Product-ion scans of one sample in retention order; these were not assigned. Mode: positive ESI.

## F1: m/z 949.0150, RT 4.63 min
Product m/z	462.268	480.276	463.269	498.292	245.186	337.250	464.263	481.284	516.308	480.230	482.257	465.271	143.088	326.201	685.357	146.063	560.263	490.707	144.047	212.139	157.128	337.203	396.185	559.288	538.278	227.140	230.141	434.268	459.313	220.108	885.512	119.055	204.138	217.077	643.391
Abundance	100	46	38	28	24	19	18	15	13	8	7	7	7	7	7	6	6	6	5	5	5	5	5	5	5	5	5	5	5	5	5	5	5	5	5

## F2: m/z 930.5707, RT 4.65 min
Product m/z	591.311	592.316	462.264	704.400	337.252	347.194	460.219	574.287	705.388	340.251	314.144	671.393	217.127	686.371	352.110	782.460	245.132	358.203	348.192	242.146	593.321	213.130	800.484	228.173	227.180	332.104	468.269	343.159	304.047	833.429	913.486	799.456	332.164	285.156	687.340	584.337
Abundance	100	37	19	15	13	12	9	8	8	6	6	6	6	6	6	6	5	5	5	5	5	5	5	5	5	5	5	5	5	4	4	4	4	4	4	4

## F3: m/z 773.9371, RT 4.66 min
Product m/z	462.265	480.278	498.287	516.302	463.271	481.279	337.253	499.287	464.275	517.308	500.289	482.284	518.313	538.261	481.215	355.171	212.113	516.236	213.118	297.197	300.081	319.231	338.262	483.304	263.099	480.213	110.067	538.210	104.053	465.284	171.109	167.125	463.061	190.044	694.931	354.177
Abundance	100	66	52	28	26	20	16	14	12	12	8	6	3	3	3	3	3	3	3	3	3	3	2	2	2	2	2	2	2	2	2	2	2	2	2	2

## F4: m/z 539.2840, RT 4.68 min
Product m/z	148.003	413.261	484.254	395.253	502.260	485.251	414.270	503.274	149.007	211.156	337.257	378.250	150.001	298.113	255.165	465.262	520.276	213.097	522.274	225.159	379.255	319.240	155.093	199.193	486.258	504.262	431.183	146.034	197.131	247.080	359.239	184.076	337.151	251.182	462.253	163.053
Abundance	100	40	36	30	24	15	15	10	9	8	7	6	6	6	6	6	6	6	6	5	5	5	5	5	5	5	5	4	4	4	4	4	4	4	4	4

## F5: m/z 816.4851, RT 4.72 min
Product m/z	503.289	504.286	185.165	237.133	129.099	186.079	358.165	458.314	355.182	201.114	84.082	816.492	173.128	202.132	233.123	242.152	505.292	207.073	136.069	358.204	228.133	298.162	220.116	139.053	553.338	209.143	572.377	540.407	696.028	244.089	353.184	338.262	226.113	339.165	208.067	110.072
Abundance	100	24	15	14	14	14	14	13	13	13	12	11	11	11	11	11	10	10	10	10	10	10	9	8	8	8	8	8	8	8	8	7	7	7	7	7

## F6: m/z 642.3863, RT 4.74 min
Product m/z	201.124	203.139	314.207	173.128	86.098	229.156	471.261	202.132	554.255	315.205	613.397	298.183	500.307	174.130	468.245	159.092	270.182	199.178	289.180	311.133	355.237	233.164	498.262	602.022	417.144	136.064	167.081	423.204	129.100	401.136	322.724	367.231	213.143	280.151	611.393	367.255
Abundance	100	61	56	40	30	25	22	20	18	16	16	13	13	13	12	11	11	10	10	10	9	9	8	8	8	7	7	7	7	7	7	7	7	7	6	6

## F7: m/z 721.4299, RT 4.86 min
Product m/z	376.220	211.141	183.148	673.386	655.390	463.250	377.229	298.178	656.384	542.290	674.395	166.085	279.176	378.232	627.380	483.290	228.135	508.298	84.079	509.314	367.194	377.192	492.684	280.161	675.393	385.215	445.150	242.153	201.124	413.258	718.297	483.130	480.315	159.084	182.091	256.124
Abundance	100	39	28	25	21	18	16	16	15	12	12	11	10	10	10	9	8	7	7	7	7	7	7	7	7	6	6	6	6	6	6	6	6	6	5	5

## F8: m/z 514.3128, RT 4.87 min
Product m/z	242.148	298.176	211.143	177.057	166.086	376.224	120.082	183.148	86.096	280.166	355.230	299.178	327.237	185.088	197.126	167.092	377.219	463.263	279.167	243.153	337.255	411.268	184.156	462.256	393.253	226.119	129.063	367.235	186.092	328.238	214.155	452.280	424.284	508.310	308.163	227.143
Abundance	100	64	62	54	52	45	44	42	35	27	21	18	17	15	14	13	11	11	11	11	11	11	10	10	9	9	8	8	8	8	7	7	7	7	6	6

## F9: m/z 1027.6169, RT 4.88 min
Product m/z	1027.621	652.406	673.391	674.399	653.402	298.177	376.223	355.234	539.318	463.257	565.376	786.479	634.398	624.412	242.149	452.286	862.545	654.405	183.147	675.404	635.393	508.307	377.225	356.238	566.375	211.140	749.452	464.248	699.430	324.229	537.372	509.317	625.409	228.170	540.327	442.265
Abundance	100	93	72	34	29	27	24	19	18	16	15	13	13	11	10	9	8	7	7	7	6	6	6	6	6	5	5	5	5	5	5	4	4	4	4	4

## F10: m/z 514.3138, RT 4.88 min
Product m/z	242.148	211.145	183.149	376.226	166.086	298.177	177.051	86.093	463.256	120.080	185.092	462.265	327.238	280.171	243.149	480.321	355.236	299.183	184.154	377.223	279.168	212.147	324.225	329.196	408.227	508.321	214.153	393.249	129.102	509.312	452.288	194.119	199.180	446.258	187.148	316.178
Abundance	100	55	49	48	45	36	25	24	23	23	19	19	17	17	13	12	12	11	10	10	9	9	8	8	8	7	7	7	7	6	6	6	6	5	5	5

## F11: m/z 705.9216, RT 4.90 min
Product m/z	376.221	211.145	673.393	377.228	625.368	463.253	183.148	298.177	313.186	280.167	674.394	626.372	279.170	455.262	464.259	200.103	212.146	512.285	508.314	608.341	384.223	597.386	185.091	166.086	427.270	296.163	314.191	675.389	172.106	353.229	509.312	378.221	342.174	497.310	495.251	480.322
Abundance	100	42	30	28	28	24	21	19	14	14	14	10	10	8	7	7	7	6	6	5	5	5	5	5	4	4	4	4	4	4	4	3	3	3	3	3

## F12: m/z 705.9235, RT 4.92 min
Product m/z	376.224	211.145	183.150	673.397	377.226	463.248	166.084	625.375	280.170	298.176	313.188	512.286	384.224	508.308	674.384	200.106	597.382	464.257	441.252	279.173	411.264	626.376	608.355	378.234	296.162	185.093	86.088	497.316	120.079	627.372	84.042	644.025	675.399	580.329	299.176	513.304
Abundance	100	49	36	28	26	25	22	22	19	17	13	12	12	9	9	9	8	8	7	7	7	7	7	7	6	6	6	6	6	5	5	5	5	5	5	5

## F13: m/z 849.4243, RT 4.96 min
Product m/z	449.217	284.138	450.231	177.056	159.093	125.068	635.293	352.176	256.148	239.121	265.153	351.101	207.065	257.149	166.086	498.282	849.421	261.124	307.098	136.073	147.043	439.194	86.047	335.144	480.264	636.310	673.343	412.303	211.141	104.054	527.293	284.084	285.089	367.185	198.100	684.368
Abundance	100	57	24	21	17	14	12	11	10	9	9	9	8	8	8	8	7	7	7	7	6	6	6	6	6	5	5	5	5	5	5	5	5	5	5	5

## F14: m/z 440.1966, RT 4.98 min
Product m/z	177.053	145.029	325.105	178.056	351.076	330.126	326.101	98.060	149.058	115.088	295.068	135.005	414.179	109.059	147.116	204.101	265.152	233.059	117.029	113.095	275.197	324.087	336.277	185.095
Abundance	100	24	16	9	8	7	7	7	6	5	5	4	4	4	4	4	4	4	3	3	3	3	3	3

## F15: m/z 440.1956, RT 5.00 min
Product m/z	177.055	145.028	149.060	178.057	325.064	179.065	265.156	187.037	438.247	351.081	173.118	325.105	144.993	162.071	351.032	194.119	110.073	198.121	201.058	151.150	422.134	98.985	309.045	422.170	259.096	230.105
Abundance	100	29	13	9	5	4	4	4	4	4	4	4	4	4	3	3	3	3	3	3	3	3	3	3	3	3

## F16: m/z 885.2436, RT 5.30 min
Product m/z	885.242	177.055	178.061	240.138	169.099	343.081	83.065	240.104	345.092	120.081	211.152	199.178	197.102	558.159	676.375	124.099	881.184	309.138	644.881	458.262	166.091	259.133	230.120	558.203	677.371	101.067	527.196	688.352	339.130	455.248	590.935	672.400	579.145	633.323	502.247	611.317
Abundance	100	16	13	11	10	10	10	9	8	8	8	8	8	7	7	6	6	6	6	6	6	6	6	6	6	5	5	5	5	5	5	5	5	5	5	5

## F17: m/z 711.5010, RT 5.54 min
Product m/z	367.239	368.243	365.237	104.104	215.137	403.174	211.146	143.076	171.114	369.240	131.108	237.136	101.071	593.334	269.100	436.135	115.089	429.233	280.204	204.084	370.230	277.213	365.211	533.361
Abundance	100	22	12	6	6	6	5	5	5	5	4	4	4	4	4	4	4	4	4	4	4	4	3	3

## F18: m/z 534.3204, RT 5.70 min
Product m/z	184.070	104.108	185.074	258.113	124.992	166.113	337.272	334.103	291.034	151.110	225.003	430.164	115.876	134.992	95.081	336.277	353.266	518.311	286.133	351.103	157.148	154.935	151.084	442.158
Abundance	100	22	11	6	5	4	4	4	3	3	3	3	3	3	3	3	3	3	3	3	3	3	3	3

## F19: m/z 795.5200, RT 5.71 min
Product m/z	409.261	410.259	411.272	129.101	412.277	445.864	477.818	94.063	97.100	231.101	147.049	130.045	125.070	265.117	132.077	213.099	369.259	484.326	394.206	453.224	199.113	306.060
Abundance	100	25	14	12	11	7	7	7	7	6	6	6	6	6	6	6	6	6	5	5	5	5

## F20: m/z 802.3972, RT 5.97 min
Product m/z	437.191	337.274	438.177	84.082	220.032	415.215	120.082	212.076	490.302	147.048	437.020	251.220	277.146	155.086	441.240	696.447	147.065	184.062	337.146	559.027	207.118	317.042	413.272
Abundance	100	18	11	10	8	7	7	5	5	5	5	5	5	5	5	5	4	4	4	4	4	4	4

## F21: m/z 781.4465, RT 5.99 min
Product m/z	437.190	438.198	367.247	368.274	439.189	364.216	367.209	369.167	366.265	136.060	432.248	349.235	507.289	285.240	141.106	531.185	652.355	365.242	335.118
Abundance	100	31	12	6	5	4	4	3	3	3	2	2	2	2	2	2	2	2	2

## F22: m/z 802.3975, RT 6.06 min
Product m/z	490.287	431.217	104.107	491.292	337.275	556.305	432.221	492.298	557.314	220.035	538.295	586.331	105.105	338.276	129.102	86.098	539.302	140.070	152.069
Abundance	100	58	40	21	17	11	9	6	5	5	4	4	4	4	3	3	3	2	2

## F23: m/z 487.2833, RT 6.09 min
Product m/z	431.217	104.108	285.243	146.983	146.965	450.299	233.167	471.187	468.310	125.071	310.135	432.222	313.206	421.172	450.198	239.230	274.055	216.079	349.233
Abundance	100	42	10	6	4	3	3	3	3	3	3	3	3	3	3	2	2	2	2

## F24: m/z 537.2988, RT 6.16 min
Product m/z	481.232	104.107	146.984	184.075	335.255	482.239	500.307	105.113	86.095	497.197
Abundance	100	49	11	10	8	7	5	4	3	2

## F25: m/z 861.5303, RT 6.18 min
Product m/z	452.269	311.252	410.261	434.264	453.265	280.265	411.256	312.253	216.061	256.254	434.218	198.051	454.295	435.265	452.196	257.266	391.217	238.254	79.055	405.177	199.059	84.042	237.211	239.249	453.211	376.181	393.185	393.255	491.311	550.298	167.985	564.290	136.065	534.311	84.080	230.110
Abundance	100	87	59	32	20	14	12	12	9	8	8	8	8	8	7	7	7	7	6	6	6	6	6	6	5	5	5	5	5	5	5	4	4	4	4	4

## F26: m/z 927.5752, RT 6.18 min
Product m/z	518.314	519.321	184.071	474.263	104.106	516.294	311.251	475.254	500.310	520.335	214.078	476.317	517.296	538.737	299.271	125.102	152.051	495.326	540.297	458.310	341.205	454.265	616.213	144.127	533.294	216.062	152.082	227.171	276.198	615.308	907.411
Abundance	100	26	24	18	16	11	9	9	8	7	7	6	6	6	5	5	5	5	5	4	4	4	4	4	4	4	4	4	4	4	4

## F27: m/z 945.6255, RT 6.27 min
Product m/z	494.325	452.318	104.105	184.075	495.324	945.625	337.272	453.310	516.284	188.045	136.072	517.309	494.246	233.166	101.071	338.265	195.043	576.275	329.735	516.321	574.284	84.041	299.254	452.240	474.317	211.145	217.135	227.167	143.116	184.042	186.094	476.308	537.405	242.144	468.296	368.155
Abundance	100	59	39	25	25	17	14	12	9	8	7	7	7	7	6	6	6	6	6	6	6	6	6	6	6	6	6	6	5	5	5	5	5	5	5	5

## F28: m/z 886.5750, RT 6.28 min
Product m/z	516.304	517.308	104.106	457.230	518.308	516.223	458.234	494.325	337.276
Abundance	100	26	19	19	5	4	3	2	2

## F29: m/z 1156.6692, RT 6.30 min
Product m/z	337.274	478.292	479.297	338.278	339.281	306.277	474.291	494.327	480.296	460.280
Abundance	100	82	21	19	4	3	3	3	3	2

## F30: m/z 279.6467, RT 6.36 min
Product m/z	184.074	125.001	216.978	136.932	240.100	86.096	180.955	190.960	198.966	104.109	181.021	210.970	154.943	185.075	118.918	112.992	109.104	214.962	240.013	192.954	255.004	213.956	148.994	224.106	241.013	165.004	241.093	232.975	162.951	95.092	221.093	135.997	147.005	180.926	255.085	236.988
Abundance	100	30	20	17	15	14	13	12	11	10	9	8	7	6	6	5	5	5	5	5	5	5	4	4	4	4	4	4	4	4	4	4	4	4	4	4

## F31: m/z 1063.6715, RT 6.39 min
Product m/z	184.075	520.342	544.347	1063.686	584.378	566.320	545.355	521.346	585.367	544.295	185.073	494.326	337.268	546.340	479.307	482.322	526.337	542.335	313.270	442.203	531.292	590.328	520.261	480.339	568.325	418.307	496.217	521.301	277.166	542.292	479.167	543.369	242.145	564.273	519.309	245.202
Abundance	100	41	37	17	13	12	12	7	6	6	6	5	5	5	5	5	4	4	4	4	4	4	3	3	3	3	3	3	3	3	3	3	3	3	3	3

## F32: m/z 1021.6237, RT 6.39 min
Product m/z	184.074	544.341	545.348	520.344	542.325	546.348	521.342	478.299	185.078	543.316	526.335	482.323	566.330	480.352	479.293	504.318	568.346	483.234	494.294	546.303	548.267
Abundance	100	88	24	16	7	7	6	6	5	5	4	4	3	3	3	3	3	3	2	2	2

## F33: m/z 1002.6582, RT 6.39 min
Product m/z	184.072	520.341	526.291	521.337	478.295	482.320	500.281	480.337	337.280	502.305	185.077	522.344	386.270	524.266	527.290	385.272	479.296	504.319	501.277	104.107	483.316	522.245	361.272	544.335	124.999	338.267	212.108	460.269	508.279	568.329	503.302	181.082	173.111	197.117	332.162	497.329
Abundance	100	42	27	22	19	19	12	12	11	9	9	9	8	8	7	7	7	7	5	5	5	4	4	4	4	4	4	4	4	3	3	3	3	3	3	2

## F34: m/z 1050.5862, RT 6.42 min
Product m/z	478.326	337.274	479.324	480.342	460.286	482.323	184.073	104.109	313.272	461.290	338.276	480.298	595.287	481.350	555.292	183.146	462.283	86.091	460.209	574.297	156.077	306.271	461.260	513.163	104.076	616.357	298.173	617.342	620.307	277.162	298.196	136.077	810.428	526.318	104.090	132.082
Abundance	100	38	31	29	23	22	10	9	8	7	7	6	6	6	5	5	4	4	4	4	4	4	4	4	3	3	3	3	3	3	3	3	3	3	3	3

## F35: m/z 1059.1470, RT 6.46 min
Product m/z	542.321	520.342	544.333	104.107	543.320	1059.149	521.350	623.441	568.333	483.251	105.112	1039.654	545.326	544.208	184.076	534.377	1040.626	566.326
Abundance	100	41	20	20	19	11	9	8	6	5	4	3	3	3	3	2	2	2

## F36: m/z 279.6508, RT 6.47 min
Product m/z	184.072	104.107	216.978	112.993	124.997	136.932	198.966	240.100	192.958	162.949	228.972	130.999	105.113	172.961	154.938	210.971	199.965	172.945	98.972	258.042	180.957	190.958	149.005	86.097	178.943	128.986	185.051	166.059	230.991	181.027	141.023	221.202	246.981	259.060	154.914	217.933
Abundance	100	23	22	20	16	16	15	11	10	9	9	9	8	6	6	6	6	6	6	5	5	5	5	4	4	4	4	4	4	4	3	3	3	3	3	3

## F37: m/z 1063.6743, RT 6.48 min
Product m/z	542.326	520.341	544.346	104.107	543.327	1063.672	545.347	521.337	184.072	1061.675	1061.642	483.250	546.337	105.110	522.355	484.283	534.332	86.096	484.249	623.443	624.411	1061.485	545.258
Abundance	100	70	58	45	29	23	22	21	17	16	16	10	5	4	3	3	3	3	3	3	2	2	2

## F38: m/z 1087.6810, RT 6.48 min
Product m/z	520.343	568.345	521.348	104.108	569.349	184.073	542.322	566.330	502.333	521.288	543.343	378.122	544.351	522.378	543.318	671.458	567.291
Abundance	100	29	17	12	11	10	5	4	4	4	3	3	3	2	2	2	2

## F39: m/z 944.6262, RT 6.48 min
Product m/z	520.349	521.354	184.077	104.107	522.355	502.346	542.333	522.306	104.086	313.272
Abundance	100	38	21	15	5	4	3	3	2	2

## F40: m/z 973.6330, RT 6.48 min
Product m/z	520.350	521.361	520.262	521.265	522.355	184.075	104.103	184.050	542.326	542.359	502.420	502.261	522.311	502.310	502.364	105.105	520.043	502.027	522.421	503.400
Abundance	100	39	35	11	10	10	8	5	5	4	3	3	3	3	3	3	2	2	2	2

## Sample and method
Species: Mus musculus
MS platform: maXis
Study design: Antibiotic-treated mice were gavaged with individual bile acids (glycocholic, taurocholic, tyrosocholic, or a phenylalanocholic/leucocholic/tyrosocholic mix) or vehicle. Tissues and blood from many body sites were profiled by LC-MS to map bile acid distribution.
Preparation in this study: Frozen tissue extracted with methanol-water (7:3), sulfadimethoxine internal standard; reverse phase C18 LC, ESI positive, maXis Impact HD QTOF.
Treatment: gavage of Taurocholic acid
Method: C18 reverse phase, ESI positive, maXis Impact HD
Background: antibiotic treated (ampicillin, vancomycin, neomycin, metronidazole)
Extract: methanol-water (7:3)
Material: stomach
Health: healthy
Study: Antibiotic Mice All Tissue
